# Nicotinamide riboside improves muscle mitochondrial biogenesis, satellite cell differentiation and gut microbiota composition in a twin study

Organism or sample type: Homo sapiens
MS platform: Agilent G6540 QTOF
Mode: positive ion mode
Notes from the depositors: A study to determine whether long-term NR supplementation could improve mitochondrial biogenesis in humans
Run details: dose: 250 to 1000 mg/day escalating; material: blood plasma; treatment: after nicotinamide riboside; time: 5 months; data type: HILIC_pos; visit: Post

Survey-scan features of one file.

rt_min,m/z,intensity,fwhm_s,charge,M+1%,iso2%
0.09,202.180,5.7e2,3,-,-,-
0.12,133.076,5.4e2,9,-,-,-
0.12,472.374,5.1e2,13,-,-,-
0.13,72.044,8.0e2,4,-,-,-
0.13,344.230,4.8e2,8,-,-,-
0.14,378.325,8.9e2,20,-,-,-
0.14,428.383,7.0e2,17,-,-,-
0.14,440.385,6.4e2,6,-,-,-
0.14,440.357,4.6e2,7,-,-,-
0.14,172.133,4.0e2,8,-,-,-
0.14,225.191,3.8e2,6,-,-,-
0.15,382.380,4.3e2,6,-,-,-
0.16,153.138,4.3e2,5,-,-,-
0.16,126.110,3.9e2,9,-,-,-
0.17,136.053,6.8e2,5,-,-,-
0.17,356.073,3.7e2,6,-,-,-
0.18,206.189,8.6e2,4,-,-,-
0.18,498.404,6.0e2,14,-,-,-
0.18,157.169,5.1e2,9,-,-,-
0.18,283.278,4.2e2,7,-,-,-
0.18,182.984,3.9e2,9,-,-,-
0.19,312.161,8.0e2,5,-,-,-
0.19,147.984,4.8e2,12,-,-,-
0.19,266.106,4.8e2,3,-,-,-
0.19,372.345,3.8e2,4,-,-,-
0.20,226.177,1.2e3,10,-,-,-
0.20,675.678,6.8e2,11,-,-,-
0.20,174.127,4.6e2,6,-,-,-
0.20,152.098,3.8e2,7,-,-,-
0.21,124.039,6.1e2,7,-,-,-
0.21,341.357,4.0e2,8,-,-,-
0.21,254.153,3.7e2,5,-,-,-
0.22,272.231,8.7e2,5,-,-,-
0.22,170.127,6.1e2,13,-,-,-
0.22,466.374,4.8e2,16,-,-,-
0.23,135.055,5.0e2,12,-,-,-
0.23,145.075,4.8e2,13,-,-,-
0.23,178.122,3.9e2,3,-,-,-
0.24,213.143,8.2e2,12,-,-,-
0.24,251.158,6.8e2,7,-,-,-
0.24,309.299,6.8e2,14,-,-,-
0.24,226.125,5.4e2,10,-,-,-
0.24,251.182,5.2e2,7,-,-,-
0.24,110.060,4.7e2,5,-,-,-
0.24,629.502,4.0e2,12,-,-,-
0.25,202.181,4.7e2,14,-,-,-
0.25,127.051,4.0e2,6,-,-,-
0.26,227.175,2.0e3,15,-,-,-
0.26,210.162,7.0e2,5,-,-,-
0.26,429.340,5.0e2,7,-,-,-
0.26,228.230,4.5e2,12,-,-,-
0.27,679.510,6.8e2,16,-,-,-
0.28,62.929,7.9e2,5,-,-,-
0.28,150.075,6.0e2,8,-,-,-
0.29,153.138,5.3e2,12,-,-,-
0.29,111.091,4.7e2,9,-,-,-
0.29,676.680,4.3e2,9,-,-,-
0.29,178.120,4.0e2,3,-,-,-
0.29,112.039,3.8e2,9,-,-,-
0.30,172.098,7.1e2,9,-,-,-
0.30,372.345,4.8e2,9,-,-,-
0.30,298.046,4.2e2,5,-,-,-
0.30,542.432,3.7e2,4,-,-,-
0.31,484.402,5.5e2,13,-,-,-
0.31,182.136,5.1e2,10,-,-,-
0.31,224.128,4.8e2,7,-,-,-
0.33,272.234,9.6e2,4,-,-,-
0.33,223.216,6.3e2,18,-,-,-
0.33,338.144,4.2e2,5,-,-,-
0.33,235.132,4.1e2,9,-,-,-
0.33,790.591,3.7e2,12,-,-,-
0.34,155.117,5.2e2,13,-,-,-
0.34,147.984,4.9e2,6,-,-,-
0.34,208.170,4.6e2,10,-,-,-
0.34,169.086,4.1e2,5,-,-,-
0.35,157.169,6.2e2,4,-,-,-
0.35,396.359,5.9e2,12,-,-,-
0.36,172.170,6.3e2,5,-,-,-
0.36,137.070,5.9e2,4,-,-,-
0.37,924.015,7.5e2,12,-,-,-
0.37,323.290,5.0e2,5,-,-,-
0.38,279.159,5.7e2,15,-,-,-
0.38,216.194,5.6e2,9,-,-,-
0.38,462.318,5.1e2,13,-,-,-
0.39,181.169,5.0e2,6,-,-,-
0.40,257.224,6.1e2,4,-,-,-
0.40,290.283,4.2e2,5,-,-,-
0.41,629.497,4.0e2,4,-,-,-
0.45,618.343,2.2e3,2,-,-,-
0.45,754.406,1.9e3,4,-,-,-
0.45,391.285,1.4e3,8,-,-,-
0.46,447.348,2.3e3,2,-,-,-
0.46,474.270,2.2e3,2,-,-,-
0.46,541.297,2.1e3,4,-,-,-
0.46,552.275,2.1e3,3,-,-,-
0.46,449.364,1.9e3,2,-,-,-
0.46,212.167,1.8e3,4,-,-,-
0.46,461.362,1.7e3,2,-,-,-
0.46,319.285,1.7e3,4,-,-,-
0.46,333.299,1.6e3,7,-,-,-
0.46,303.231,1.6e3,4,-,-,-
0.46,334.308,1.6e3,3,-,-,-
0.46,301.216,1.4e3,4,-,-,-
0.46,59.060,1.3e3,9,-,-,-
0.47,467.372,2.3e3,2,-,-,-
0.47,473.362,2.1e3,4,-,-,-
0.47,492.322,2.1e3,3,-,-,-
0.47,511.401,1.9e3,2,-,-,-
0.47,311.221,1.3e3,3,-,-,-
0.48,628.501,2.2e3,5,-,-,-
0.48,150.128,2.0e3,6,-,-,-
0.48,658.510,1.4e3,10,-,-,-
0.49,644.494,2.0e3,3,-,-,-
0.49,239.163,2.0e3,3,-,-,-
0.49,442.337,1.5e3,3,-,-,-
0.49,178.159,1.3e3,5,-,-,-
0.49,454.372,1.3e3,6,-,-,-
0.50,186.149,1.0e3,4,-,-,-
0.51,566.287,1.5e3,2,-,-,-
0.51,882.435,1.5e3,5,-,-,-
0.51,181.133,1.1e3,11,-,-,-
0.51,808.397,9.9e2,4,-,-,-
0.52,172.134,2.2e3,4,-,-,-
0.52,276.196,2.1e3,9,-,-,-
0.52,638.334,1.7e3,5,-,-,-
0.52,268.173,1.7e3,2,-,-,-
0.52,940.474,1.6e3,3,-,-,-
0.52,206.190,1.6e3,4,-,-,-
0.52,710.358,1.6e3,4,-,-,-
0.52,768.397,1.5e3,4,-,-,-
0.52,754.385,1.3e3,5,-,-,-
0.52,678.330,1.2e3,4,-,-,-
0.52,243.134,8.7e2,11,-,-,-
0.53,666.334,2.0e3,2,-,-,-
0.53,840.424,2.0e3,3,-,-,-
0.53,301.119,1.7e3,3,-,-,-
0.53,530.283,1.6e3,5,1,45,-
0.53,796.398,1.5e3,4,-,-,-
0.53,111.117,1.5e3,4,-,-,-
0.53,1070.536,1.4e3,4,-,-,-
0.53,285.298,1.1e3,9,-,-,-
0.53,143.118,1.1e3,10,-,-,-
0.53,319.284,1.1e3,2,-,-,-
0.53,1186.583,8.6e2,5,-,-,-
0.53,289.293,6.8e2,9,-,-,-
0.53,358.093,6.7e2,9,-,-,-
0.54,449.326,2.0e3,3,-,-,-
0.54,898.461,1.9e3,3,-,-,-
0.54,475.217,1.9e3,2,-,-,-
0.54,1028.526,1.8e3,2,-,-,-
0.54,884.447,1.6e3,4,-,-,-
0.54,559.276,1.6e3,2,1,50,-
0.54,148.112,1.3e3,7,-,-,-
0.54,1012.497,1.2e3,4,1,78,-
0.54,1200.603,1.2e3,2,-,-,-
0.54,724.372,1.1e3,2,-,-,-
0.54,826.410,1.1e3,3,-,-,-
0.54,896.448,1.1e3,2,-,-,-
0.54,137.115,1.0e3,6,-,-,-
0.54,850.542,9.1e2,4,-,-,-
0.54,1026.508,8.9e2,4,-,-,-
0.54,372.273,7.5e2,9,-,-,-
0.54,234.221,6.8e2,9,-,-,-
0.55,364.306,1.9e3,2,-,-,-
0.55,128.107,1.8e3,4,-,-,-
0.55,230.178,1.7e3,2,-,-,-
0.55,537.535,1.6e3,11,-,-,-
0.55,1014.510,1.6e3,4,-,-,-
0.55,312.157,1.5e3,6,-,-,-
0.55,1144.573,1.2e3,3,-,-,-
0.55,489.233,1.2e3,2,-,-,-
0.55,1056.523,1.1e3,5,-,-,-
0.55,571.458,1.1e3,9,-,-,-
0.55,243.288,1.0e3,11,-,-,-
0.55,538.538,9.6e2,8,-,-,-
0.55,927.465,8.2e2,5,1,63,-
0.55,168.123,7.7e2,8,-,-,-
0.55,710.206,6.7e2,9,-,-,-
0.56,408.332,1.6e3,3,-,-,-
0.56,1158.589,1.4e3,4,1,71,-
0.56,199.130,1.1e3,8,-,-,-
0.56,1100.549,1.0e3,2,-,-,-
0.56,601.471,9.0e2,7,-,-,-
0.56,210.160,8.0e2,9,-,-,-
0.57,202.087,1.5e3,2,-,-,-
0.57,607.296,1.4e3,3,-,-,-
0.57,1288.648,9.8e2,3,-,-,-
0.57,216.159,9.6e2,7,-,-,-
0.57,125.090,7.9e2,4,-,-,-
0.58,644.161,2.3e3,2,-,-,-
0.58,478.199,1.6e3,2,-,-,-
0.58,208.097,1.3e3,3,-,-,-
0.58,565.566,7.7e2,9,-,-,-
0.58,1274.632,6.5e2,3,-,-,-
0.58,262.254,5.8e2,6,-,-,-
0.58,984.494,5.0e2,4,-,-,-
0.59,532.297,1.8e3,2,-,-,-
0.59,290.104,1.3e3,3,-,-,-
0.59,416.316,9.2e2,2,-,-,-
0.59,453.397,9.2e2,7,-,-,-
